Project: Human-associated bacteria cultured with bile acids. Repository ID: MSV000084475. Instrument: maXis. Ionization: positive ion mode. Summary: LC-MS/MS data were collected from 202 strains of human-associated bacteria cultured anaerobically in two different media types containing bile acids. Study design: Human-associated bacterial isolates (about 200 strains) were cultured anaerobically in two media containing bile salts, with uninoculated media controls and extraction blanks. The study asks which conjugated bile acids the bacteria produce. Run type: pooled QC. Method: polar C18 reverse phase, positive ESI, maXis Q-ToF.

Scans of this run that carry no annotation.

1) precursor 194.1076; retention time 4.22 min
| n | Ion m/z | height % |
| :-: | :-: | :-: |
| 1 | 81.940 | 8 |
| 2 | 84.939 | 6 |
| 3 | 98.957 | 9 |
| 4 | 107.032 | 76 |
| 5 | 108.035 | 9 |
| 6 | 109.036 | 12 |
| 7 | 109.064 | 9 |
| 8 | 114.900 | 11 |
| 9 | 115.947 | 11 |
| 10 | 117.922 | 9 |
| 11 | 134.070 | 9 |
| 12 | 134.932 | 14 |
| 13 | 135.029 | 100 |
| 14 | 136.032 | 6 |
| 15 | 137.033 | 9 |
| 16 | 140.902 | 9 |
| 17 | 148.095 | 5 |
| 18 | 160.907 | 10 |
| 19 | 175.053 | 15 |
| 20 | 185.032 | 7 |
| 21 | 194.106 | 16 |

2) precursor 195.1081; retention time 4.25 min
| n | Ion m/z | height % |
| :-: | :-: | :-: |
| 1 | 98.042 | 8 |
| 2 | 98.966 | 6 |
| 3 | 107.033 | 100 |
| 4 | 108.034 | 7 |
| 5 | 109.086 | 7 |
| 6 | 121.037 | 9 |
| 7 | 125.918 | 6 |
| 8 | 130.986 | 7 |
| 9 | 135.027 | 67 |
| 10 | 136.033 | 20 |
| 11 | 140.934 | 6 |
| 12 | 160.908 | 6 |
| 13 | 181.903 | 6 |
| 14 | 187.013 | 8 |

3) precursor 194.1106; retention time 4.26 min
| n | Ion m/z | height % |
| :-: | :-: | :-: |
| 1 | 84.943 | 11 |
| 2 | 107.032 | 51 |
| 3 | 118.993 | 5 |
| 4 | 125.950 | 4 |
| 5 | 132.886 | 6 |
| 6 | 135.029 | 100 |
| 7 | 136.032 | 4 |
| 8 | 140.968 | 5 |
| 9 | 146.984 | 5 |
| 10 | 148.074 | 4 |
| 11 | 149.960 | 4 |
| 12 | 150.880 | 4 |
| 13 | 160.894 | 3 |
| 14 | 190.065 | 6 |
| 15 | 194.107 | 4 |

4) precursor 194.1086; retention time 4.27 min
| n | Ion m/z | height % |
| :-: | :-: | :-: |
| 1 | 84.939 | 6 |
| 2 | 85.926 | 4 |
| 3 | 91.034 | 3 |
| 4 | 98.041 | 6 |
| 5 | 102.959 | 3 |
| 6 | 107.033 | 34 |
| 7 | 125.095 | 4 |
| 8 | 125.950 | 4 |
| 9 | 128.046 | 3 |
| 10 | 132.979 | 4 |
| 11 | 135.028 | 100 |
| 12 | 136.032 | 4 |
| 13 | 136.085 | 4 |
| 14 | 137.038 | 4 |
| 15 | 149.035 | 3 |
| 16 | 149.093 | 3 |
| 17 | 153.007 | 3 |
| 18 | 163.050 | 5 |
| 19 | 194.106 | 11 |

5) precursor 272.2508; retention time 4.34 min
| n | Ion m/z | height % |
| :-: | :-: | :-: |
| 1 | 84.939 | 9 |
| 2 | 86.042 | 15 |
| 3 | 88.058 | 60 |
| 4 | 89.056 | 14 |
| 5 | 102.075 | 29 |
| 6 | 106.069 | 81 |
| 7 | 132.913 | 12 |
| 8 | 144.918 | 10 |
| 9 | 170.892 | 14 |
| 10 | 174.886 | 11 |
| 11 | 186.210 | 13 |
| 12 | 207.064 | 14 |
| 13 | 210.908 | 11 |
| 14 | 225.924 | 15 |
| 15 | 229.056 | 17 |
| 16 | 230.241 | 18 |
| 17 | 235.076 | 25 |
| 18 | 243.097 | 8 |
| 19 | 254.238 | 90 |
| 20 | 255.194 | 12 |
| 21 | 255.247 | 17 |
| 22 | 256.255 | 100 |
| 23 | 257.254 | 23 |
| 24 | 272.249 | 34 |

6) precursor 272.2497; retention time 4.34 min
| n | Ion m/z | height % |
| :-: | :-: | :-: |
| 1 | 85.080 | 12 |
| 2 | 86.042 | 25 |
| 3 | 88.058 | 33 |
| 4 | 91.036 | 6 |
| 5 | 100.058 | 24 |
| 6 | 102.075 | 12 |
| 7 | 106.069 | 19 |
| 8 | 124.067 | 5 |
| 9 | 158.907 | 6 |
| 10 | 160.911 | 7 |
| 11 | 163.910 | 7 |
| 12 | 175.986 | 8 |
| 13 | 184.881 | 5 |
| 14 | 188.905 | 5 |
| 15 | 198.909 | 7 |
| 16 | 198.941 | 7 |
| 17 | 210.922 | 8 |
| 18 | 210.940 | 9 |
| 19 | 211.021 | 5 |
| 20 | 214.907 | 10 |
| 21 | 221.109 | 7 |
| 22 | 228.225 | 6 |
| 23 | 254.038 | 5 |
| 24 | 254.239 | 100 |
| 25 | 255.240 | 11 |
| 26 | 256.256 | 59 |
| 27 | 270.313 | 5 |
| 28 | 272.246 | 25 |

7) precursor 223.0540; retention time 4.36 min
| n | Ion m/z | height % |
| :-: | :-: | :-: |
| 1 | 91.036 | 16 |
| 2 | 98.974 | 20 |
| 3 | 119.916 | 14 |
| 4 | 122.937 | 36 |
| 5 | 130.873 | 12 |
| 6 | 134.920 | 19 |
| 7 | 136.993 | 22 |
| 8 | 137.961 | 16 |
| 9 | 142.925 | 19 |
| 10 | 154.924 | 17 |
| 11 | 159.921 | 23 |
| 12 | 169.023 | 31 |
| 13 | 176.968 | 30 |
| 14 | 177.040 | 18 |
| 15 | 180.995 | 15 |
| 16 | 183.990 | 18 |
| 17 | 188.977 | 17 |
| 18 | 189.960 | 13 |
| 19 | 190.988 | 100 |
| 20 | 191.996 | 17 |
| 21 | 194.979 | 17 |
| 22 | 198.974 | 19 |
| 23 | 207.020 | 91 |
| 24 | 208.996 | 34 |
| 25 | 210.992 | 21 |
| 26 | 219.860 | 19 |

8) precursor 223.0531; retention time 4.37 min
| n | Ion m/z | height % |
| :-: | :-: | :-: |
| 1 | 82.009 | 10 |
| 2 | 90.959 | 11 |
| 3 | 102.932 | 11 |
| 4 | 115.908 | 11 |
| 5 | 117.985 | 7 |
| 6 | 118.982 | 7 |
| 7 | 122.045 | 10 |
| 8 | 126.953 | 8 |
| 9 | 136.907 | 9 |
| 10 | 144.966 | 10 |
| 11 | 148.005 | 8 |
| 12 | 154.933 | 8 |
| 13 | 160.099 | 10 |
| 14 | 178.959 | 8 |
| 15 | 187.995 | 9 |
| 16 | 190.987 | 34 |
| 17 | 192.988 | 8 |
| 18 | 204.932 | 16 |
| 19 | 206.964 | 10 |
| 20 | 207.021 | 100 |
| 21 | 208.023 | 13 |
| 22 | 208.999 | 45 |
| 23 | 209.999 | 26 |
| 24 | 211.818 | 5 |

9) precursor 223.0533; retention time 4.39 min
| n | Ion m/z | height % |
| :-: | :-: | :-: |
| 1 | 79.035 | 6 |
| 2 | 84.939 | 18 |
| 3 | 91.040 | 25 |
| 4 | 96.025 | 12 |
| 5 | 101.934 | 11 |
| 6 | 102.951 | 7 |
| 7 | 109.063 | 13 |
| 8 | 121.048 | 9 |
| 9 | 125.054 | 10 |
| 10 | 130.962 | 10 |
| 11 | 130.989 | 13 |
| 12 | 132.998 | 7 |
| 13 | 135.031 | 10 |
| 14 | 162.113 | 10 |
| 15 | 163.028 | 7 |
| 16 | 176.967 | 10 |
| 17 | 179.950 | 7 |
| 18 | 180.939 | 8 |
| 19 | 180.968 | 9 |
| 20 | 190.988 | 96 |
| 21 | 192.966 | 9 |
| 22 | 192.982 | 8 |
| 23 | 207.023 | 100 |
| 24 | 208.020 | 17 |
| 25 | 209.000 | 74 |
| 26 | 210.006 | 14 |
| 27 | 213.992 | 6 |
| 28 | 220.195 | 7 |

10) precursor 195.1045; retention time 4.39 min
| n | Ion m/z | height % |
| :-: | :-: | :-: |
| 1 | 81.011 | 7 |
| 2 | 105.049 | 9 |
| 3 | 107.034 | 48 |
| 4 | 108.037 | 11 |
| 5 | 124.098 | 8 |
| 6 | 135.028 | 100 |
| 7 | 136.032 | 14 |
| 8 | 136.946 | 8 |
| 9 | 149.096 | 4 |
| 10 | 150.016 | 9 |
| 11 | 152.938 | 8 |
| 12 | 154.059 | 11 |
| 13 | 165.057 | 6 |
| 14 | 168.952 | 5 |
| 15 | 174.965 | 7 |

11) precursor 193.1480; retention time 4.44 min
| n | Ion m/z | height % |
| :-: | :-: | :-: |
| 1 | 80.928 | 7 |
| 2 | 93.051 | 6 |
| 3 | 105.025 | 5 |
| 4 | 107.031 | 56 |
| 5 | 108.037 | 15 |
| 6 | 122.021 | 8 |
| 7 | 135.029 | 100 |
| 8 | 136.032 | 6 |
| 9 | 150.086 | 5 |
| 10 | 151.922 | 6 |
| 11 | 176.922 | 5 |
| 12 | 177.890 | 5 |

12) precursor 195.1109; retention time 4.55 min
| n | Ion m/z | height % |
| :-: | :-: | :-: |
| 1 | 82.033 | 11 |
| 2 | 84.937 | 5 |
| 3 | 91.033 | 7 |
| 4 | 95.055 | 7 |
| 5 | 98.045 | 17 |
| 6 | 107.033 | 70 |
| 7 | 108.034 | 6 |
| 8 | 127.069 | 7 |
| 9 | 135.028 | 100 |
| 10 | 138.050 | 5 |
| 11 | 146.031 | 10 |
| 12 | 174.966 | 10 |
| 13 | 177.934 | 10 |
| 14 | 178.064 | 7 |
| 15 | 179.956 | 7 |

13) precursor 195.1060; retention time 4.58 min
| n | Ion m/z | height % |
| :-: | :-: | :-: |
| 1 | 79.037 | 9 |
| 2 | 84.939 | 6 |
| 3 | 99.070 | 6 |
| 4 | 107.032 | 62 |
| 5 | 108.032 | 8 |
| 6 | 118.903 | 6 |
| 7 | 126.063 | 6 |
| 8 | 135.029 | 100 |
| 9 | 136.034 | 12 |
| 10 | 140.933 | 7 |
| 11 | 148.099 | 6 |
| 12 | 178.952 | 7 |
| 13 | 180.896 | 6 |

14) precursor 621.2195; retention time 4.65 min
| n | Ion m/z | height % |
| :-: | :-: | :-: |
| 1 | 322.098 | 100 |
| 2 | 323.102 | 29 |
| 3 | 324.108 | 3 |
| 4 | 455.984 | 5 |
| 5 | 477.987 | 7 |
| 6 | 540.002 | 15 |
| 7 | 540.998 | 4 |
| 8 | 558.015 | 4 |

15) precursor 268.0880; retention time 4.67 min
| n | Ion m/z | height % |
| :-: | :-: | :-: |
| 1 | 84.939 | 2 |
| 2 | 184.099 | 44 |
| 3 | 185.102 | 3 |
| 4 | 186.113 | 3 |
| 5 | 188.910 | 3 |
| 6 | 196.104 | 3 |
| 7 | 200.092 | 2 |
| 8 | 212.095 | 51 |
| 9 | 212.917 | 2 |
| 10 | 213.103 | 6 |
| 11 | 240.086 | 2 |
| 12 | 264.935 | 2 |
| 13 | 268.089 | 100 |

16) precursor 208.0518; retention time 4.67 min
| n | Ion m/z | height % |
| :-: | :-: | :-: |
| 1 | 76.908 | 35 |
| 2 | 80.973 | 55 |
| 3 | 84.941 | 92 |
| 4 | 86.897 | 24 |
| 5 | 97.014 | 51 |
| 6 | 125.974 | 34 |
| 7 | 171.104 | 45 |
| 8 | 177.044 | 37 |
| 9 | 184.099 | 54 |
| 10 | 185.104 | 34 |
| 11 | 195.020 | 34 |
| 12 | 197.045 | 100 |
| 13 | 198.147 | 54 |
| 14 | 204.941 | 39 |

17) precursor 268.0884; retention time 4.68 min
| n | Ion m/z | height % |
| :-: | :-: | :-: |
| 1 | 80.927 | 2 |
| 2 | 156.068 | 2 |
| 3 | 184.100 | 57 |
| 4 | 185.105 | 2 |
| 5 | 212.097 | 50 |
| 6 | 213.103 | 6 |
| 7 | 237.088 | 2 |
| 8 | 240.093 | 3 |
| 9 | 268.089 | 100 |

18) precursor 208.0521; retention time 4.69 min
| n | Ion m/z | height % |
| :-: | :-: | :-: |
| 1 | 84.940 | 50 |
| 2 | 88.973 | 59 |
| 3 | 105.054 | 41 |
| 4 | 109.084 | 74 |
| 5 | 114.918 | 65 |
| 6 | 140.054 | 74 |
| 7 | 149.040 | 56 |
| 8 | 150.000 | 57 |
| 9 | 150.065 | 68 |
| 10 | 156.005 | 100 |
| 11 | 161.994 | 57 |
| 12 | 183.017 | 56 |
| 13 | 197.045 | 88 |
| 14 | 204.966 | 37 |

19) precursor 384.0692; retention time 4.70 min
| n | Ion m/z | height % |
| :-: | :-: | :-: |
| 1 | 82.925 | 7 |
| 2 | 144.914 | 7 |
| 3 | 208.917 | 7 |
| 4 | 258.067 | 10 |
| 5 | 268.090 | 25 |
| 6 | 269.093 | 9 |
| 7 | 272.935 | 8 |
| 8 | 280.056 | 44 |
| 9 | 294.090 | 12 |
| 10 | 298.072 | 23 |
| 11 | 299.070 | 9 |
| 12 | 305.159 | 8 |
| 13 | 310.068 | 44 |
| 14 | 316.081 | 31 |
| 15 | 317.189 | 7 |
| 16 | 322.099 | 100 |
| 17 | 323.099 | 20 |
| 18 | 324.107 | 8 |
| 19 | 328.087 | 22 |
| 20 | 329.093 | 6 |
| 21 | 334.090 | 12 |
| 22 | 335.099 | 13 |
| 23 | 344.072 | 23 |
| 24 | 346.088 | 25 |
| 25 | 347.105 | 7 |
| 26 | 364.100 | 7 |
| 27 | 374.962 | 7 |
| 28 | 384.070 | 40 |

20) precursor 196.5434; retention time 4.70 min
| n | Ion m/z | height % |
| :-: | :-: | :-: |
| 1 | 84.940 | 64 |
| 2 | 91.037 | 42 |
| 3 | 97.060 | 45 |
| 4 | 107.029 | 43 |
| 5 | 113.931 | 61 |
| 6 | 135.026 | 100 |
| 7 | 136.031 | 43 |
| 8 | 137.042 | 84 |
| 9 | 138.951 | 67 |
| 10 | 151.002 | 45 |
| 11 | 155.064 | 47 |
| 12 | 155.927 | 79 |
| 13 | 156.952 | 87 |
| 14 | 162.931 | 70 |
| 15 | 167.090 | 47 |
| 16 | 169.093 | 37 |
| 17 | 174.963 | 46 |
| 18 | 177.052 | 28 |
| 19 | 184.097 | 59 |
| 20 | 185.032 | 64 |
| 21 | 185.108 | 46 |
| 22 | 185.915 | 54 |
| 23 | 188.028 | 43 |

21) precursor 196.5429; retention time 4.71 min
| n | Ion m/z | height % |
| :-: | :-: | :-: |
| 1 | 79.033 | 42 |
| 2 | 84.942 | 52 |
| 3 | 87.975 | 53 |
| 4 | 91.036 | 51 |
| 5 | 95.066 | 46 |
| 6 | 98.042 | 41 |
| 7 | 107.034 | 84 |
| 8 | 108.036 | 71 |
| 9 | 109.978 | 40 |
| 10 | 124.096 | 77 |
| 11 | 126.938 | 53 |
| 12 | 135.031 | 51 |
| 13 | 136.032 | 100 |
| 14 | 140.931 | 51 |
| 15 | 154.061 | 46 |
| 16 | 154.923 | 45 |
| 17 | 174.962 | 53 |
| 18 | 176.970 | 53 |
| 19 | 181.110 | 53 |
| 20 | 184.104 | 59 |

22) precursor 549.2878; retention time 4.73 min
| n | Ion m/z | height % |
| :-: | :-: | :-: |
| 1 | 110.054 | 6 |
| 2 | 115.943 | 10 |
| 3 | 128.939 | 9 |
| 4 | 206.008 | 8 |
| 5 | 210.911 | 10 |
| 6 | 216.918 | 6 |
| 7 | 220.929 | 32 |
| 8 | 300.893 | 7 |
| 9 | 304.904 | 7 |
| 10 | 314.833 | 6 |
| 11 | 317.159 | 7 |
| 12 | 321.702 | 12 |
| 13 | 322.096 | 100 |
| 14 | 323.052 | 7 |
| 15 | 323.100 | 13 |
| 16 | 324.274 | 9 |
| 17 | 325.211 | 8 |
| 18 | 325.933 | 8 |
| 19 | 332.850 | 6 |
| 20 | 333.163 | 12 |
| 21 | 334.856 | 7 |
| 22 | 360.917 | 8 |
| 23 | 391.886 | 12 |
| 24 | 414.843 | 7 |
| 25 | 435.112 | 7 |
| 26 | 440.838 | 9 |
| 27 | 475.082 | 9 |
| 28 | 544.758 | 12 |

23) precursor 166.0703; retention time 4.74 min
| n | Ion m/z | height % |
| :-: | :-: | :-: |
| 1 | 79.034 | 8 |
| 2 | 81.049 | 8 |
| 3 | 84.941 | 100 |
| 4 | 91.035 | 8 |
| 5 | 98.956 | 6 |
| 6 | 102.953 | 6 |
| 7 | 103.036 | 20 |
| 8 | 109.087 | 7 |
| 9 | 120.063 | 25 |
| 10 | 121.068 | 8 |
| 11 | 122.858 | 7 |
| 12 | 141.964 | 5 |

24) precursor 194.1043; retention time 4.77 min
| n | Ion m/z | height % |
| :-: | :-: | :-: |
| 1 | 79.037 | 5 |
| 2 | 83.031 | 4 |
| 3 | 85.924 | 6 |
| 4 | 92.930 | 5 |
| 5 | 101.998 | 9 |
| 6 | 105.045 | 5 |
| 7 | 107.033 | 100 |
| 8 | 117.039 | 3 |
| 9 | 120.064 | 6 |
| 10 | 134.906 | 5 |
| 11 | 135.029 | 97 |
| 12 | 136.034 | 9 |
| 13 | 143.041 | 5 |
| 14 | 151.986 | 5 |
| 15 | 160.982 | 6 |
| 16 | 172.944 | 5 |
| 17 | 192.020 | 6 |
| 18 | 192.157 | 4 |
| 19 | 194.102 | 8 |

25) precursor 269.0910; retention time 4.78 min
| n | Ion m/z | height % |
| :-: | :-: | :-: |
| 1 | 84.940 | 5 |
| 2 | 99.972 | 5 |
| 3 | 113.943 | 5 |
| 4 | 138.108 | 3 |
| 5 | 147.107 | 6 |
| 6 | 156.024 | 8 |
| 7 | 184.099 | 100 |
| 8 | 185.097 | 4 |
| 9 | 195.008 | 4 |
| 10 | 196.104 | 3 |
| 11 | 210.909 | 3 |
| 12 | 212.056 | 4 |
| 13 | 212.096 | 66 |
| 14 | 213.101 | 17 |
| 15 | 214.104 | 3 |
| 16 | 216.922 | 4 |
| 17 | 220.049 | 6 |
| 18 | 226.095 | 4 |
| 19 | 227.046 | 4 |
| 20 | 241.091 | 3 |
| 21 | 269.090 | 27 |

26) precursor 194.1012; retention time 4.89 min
| n | Ion m/z | height % |
| :-: | :-: | :-: |
| 1 | 88.933 | 4 |
| 2 | 97.057 | 5 |
| 3 | 98.042 | 15 |
| 4 | 107.032 | 41 |
| 5 | 108.037 | 7 |
| 6 | 119.925 | 8 |
| 7 | 135.028 | 100 |
| 8 | 136.033 | 18 |
| 9 | 160.976 | 7 |
| 10 | 167.010 | 3 |
| 11 | 170.964 | 5 |

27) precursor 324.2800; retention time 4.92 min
| n | Ion m/z | height % |
| :-: | :-: | :-: |
| 1 | 80.929 | 8 |
| 2 | 115.944 | 7 |
| 3 | 148.879 | 7 |
| 4 | 169.125 | 7 |
| 5 | 204.033 | 9 |
| 6 | 244.896 | 11 |
| 7 | 266.080 | 10 |
| 8 | 273.096 | 5 |
| 9 | 273.129 | 8 |
| 10 | 303.140 | 6 |
| 11 | 322.097 | 100 |
| 12 | 324.285 | 6 |

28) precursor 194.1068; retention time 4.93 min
| n | Ion m/z | height % |
| :-: | :-: | :-: |
| 1 | 77.019 | 6 |
| 2 | 84.942 | 5 |
| 3 | 105.053 | 12 |
| 4 | 107.031 | 65 |
| 5 | 108.032 | 4 |
| 6 | 110.084 | 5 |
| 7 | 133.011 | 7 |
| 8 | 135.029 | 100 |
| 9 | 138.939 | 6 |
| 10 | 140.018 | 6 |
| 11 | 140.055 | 5 |
| 12 | 149.086 | 6 |
| 13 | 157.993 | 6 |
| 14 | 160.976 | 4 |
| 15 | 166.965 | 4 |
| 16 | 184.990 | 5 |
| 17 | 189.913 | 4 |

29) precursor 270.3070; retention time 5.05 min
| n | Ion m/z | height % |
| :-: | :-: | :-: |
| 1 | 100.973 | 5 |
| 2 | 107.069 | 9 |
| 3 | 108.026 | 5 |
| 4 | 112.978 | 6 |
| 5 | 113.971 | 4 |
| 6 | 120.062 | 7 |
| 7 | 120.964 | 7 |
| 8 | 161.075 | 4 |
| 9 | 162.900 | 6 |
| 10 | 173.038 | 5 |
| 11 | 184.187 | 11 |
| 12 | 186.208 | 66 |
| 13 | 187.215 | 5 |
| 14 | 188.956 | 5 |
| 15 | 210.832 | 6 |
| 16 | 211.026 | 6 |
| 17 | 211.092 | 7 |
| 18 | 212.228 | 5 |
| 19 | 213.030 | 6 |
| 20 | 215.939 | 5 |
| 21 | 217.027 | 5 |
| 22 | 224.899 | 7 |
| 23 | 229.132 | 3 |
| 24 | 240.872 | 4 |
| 25 | 250.973 | 7 |
| 26 | 270.307 | 100 |

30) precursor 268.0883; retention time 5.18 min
| n | Ion m/z | height % |
| :-: | :-: | :-: |
| 1 | 184.099 | 34 |
| 2 | 185.103 | 6 |
| 3 | 196.101 | 3 |
| 4 | 212.096 | 46 |
| 5 | 213.099 | 6 |
| 6 | 268.088 | 100 |
